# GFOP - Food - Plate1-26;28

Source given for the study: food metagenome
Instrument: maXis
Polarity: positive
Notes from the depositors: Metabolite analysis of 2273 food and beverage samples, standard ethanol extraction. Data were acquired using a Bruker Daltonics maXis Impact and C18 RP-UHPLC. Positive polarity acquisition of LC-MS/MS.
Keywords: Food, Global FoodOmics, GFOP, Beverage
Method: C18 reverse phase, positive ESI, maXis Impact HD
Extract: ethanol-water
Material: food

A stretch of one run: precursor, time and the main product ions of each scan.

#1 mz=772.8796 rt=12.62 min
large: 117.0915 / 157.1213 / 186.1214 / 424.2722 / 424.7732 / 453.2924 / 465.9543 / 525.8423 / 593.3913 / 627.4236 / 651.4435 / 679.4525 / 725.4971 / 725.8337 / 726.1652 / 738.5018 / 769.5116 / 769.7670 / 770.0151 / 770.1968 / 770.2571 / 770.5037

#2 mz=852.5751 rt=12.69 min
large: 852.5757 | medium: 157.1205 / 396.2346 / 454.2851 / 505.3405 / 512.3201 / 541.3423 | small: 117.0920 / 157.1050 / 307.2600 / 313.1986 / 380.2455 / 483.8057 / 525.8508 / 570.3743 / 599.3892 / 628.4128 / 653.4086 / 737.5098 / 849.5806 / 850.2430 / 850.5681

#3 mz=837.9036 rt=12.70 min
large: 837.9007 | medium: 117.0912 / 447.2888 | small: 99.0810 / 115.0740 / 157.1022 / 157.1220 / 313.2007 / 409.2642 / 461.2868 / 467.3099 / 467.8157 / 490.8160 / 496.3228 / 525.3516 / 548.8516 / 583.3954 / 635.4127 / 725.4694 / 795.5505 / 835.3105 / 835.5763

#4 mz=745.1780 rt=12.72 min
large: 745.1780 | medium: 117.0925 / 177.1204 / 371.2381 / 380.2467 / 409.2677 / 409.7701 / 438.2860 / 467.3104 / 468.3094 / 496.3342 / 554.3732 / 725.4905 / 725.8355 / 725.9805 / 726.1620 / 737.5043 | small: 351.2192 / 381.2391 / 447.2982 / 525.8638 / 680.4697

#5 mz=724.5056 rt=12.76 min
large: 215.1465 / 380.2474 / 409.2725 / 429.2888 / 438.2864 / 447.2850 / 467.3073 / 467.8123 / 496.3304 / 497.3326 / 505.3310 / 524.3370 / 525.3461 / 554.3656 / 563.3780 / 583.3925 / 601.5163 / 621.4067 / 623.4987 / 680.4620 / 685.4365 / 703.9654

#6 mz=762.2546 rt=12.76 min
large: 759.5182 / 759.8537 / 760.1890 / 760.5198 / 762.2534 | medium: 759.0051 | small: 115.0776 / 233.1738 / 404.2392 / 424.2747 / 446.2932 / 511.3373 / 525.3561 / 541.3666 / 599.3990 / 628.4051 / 725.7292 / 738.4826 / 744.8355 / 745.1784 / 759.6799 / 760.6826

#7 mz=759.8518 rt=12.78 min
large: 759.8504 | medium: 438.2888 / 447.2859 / 467.3087 / 737.4958 / 740.0029 | small: 117.0893 / 164.0118 / 351.2269 / 364.7348 / 409.2716 / 409.7740 / 460.2947 / 489.3183 / 518.3373 / 576.8889 / 592.3893 / 607.3978 / 621.4153 / 634.9307 / 679.4563 / 757.5219

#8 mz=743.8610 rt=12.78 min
large: 117.0925 / 438.2907 / 467.3112 / 525.3487 / 554.3771 / 740.2433 / 740.4919 / 740.7432 / 740.9941 | medium: 157.1031 / 186.1236 / 389.2457 / 447.2993 / 467.8115 / 496.3306 / 496.8270 / 505.3355 / 526.3643 / 563.3641 / 621.4175 / 737.5053 / 739.9926

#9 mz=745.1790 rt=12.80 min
large: 745.1780 | medium: 409.2676 / 438.2873 / 467.3038 | small: 117.0909 / 157.1227 / 175.1303 / 313.1949 / 371.2390 / 380.2467 / 389.2470 / 409.7701 / 438.7866 / 447.2898 / 496.3285 / 505.3381 / 525.3515 / 554.3821 / 621.4087 / 679.4648 / 737.4993 / 738.5033

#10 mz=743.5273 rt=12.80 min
large: 467.3047 / 525.3486 / 739.9933 / 740.2455 / 740.4889 / 740.7412 / 740.9873 | medium: 175.1309 / 351.2232 / 371.2415 / 380.2400 / 389.2538 / 409.2692 / 409.7713 / 438.2867 / 447.2928 / 467.8080 / 496.3332 / 505.3347 / 554.3702 / 563.3752 / 741.2485

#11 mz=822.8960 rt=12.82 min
large: 820.7878 / 821.0420 / 822.8936 | medium: 117.0941 / 133.0858 / 186.1266 / 307.2629 / 381.2376 / 439.2765 / 467.3281 / 468.2903 / 496.3203 / 497.3136 / 526.8431 / 554.3746 / 584.8853 / 620.4172 / 642.4269 / 795.5402 / 820.5418 / 821.2999 | small: 380.2445

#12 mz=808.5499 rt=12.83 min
large: 808.5502 | medium: 99.0802 / 117.0902 / 380.2444 / 417.2650 / 505.3341 / 583.3934 / 643.5352 / 679.4622 / 759.5138 / 759.8495 / 805.2941 / 805.5681 / 806.0373 / 806.2948 / 806.5400 | small: 186.1235 / 438.2848 / 695.4552 / 737.4986 / 739.9920 / 807.0311
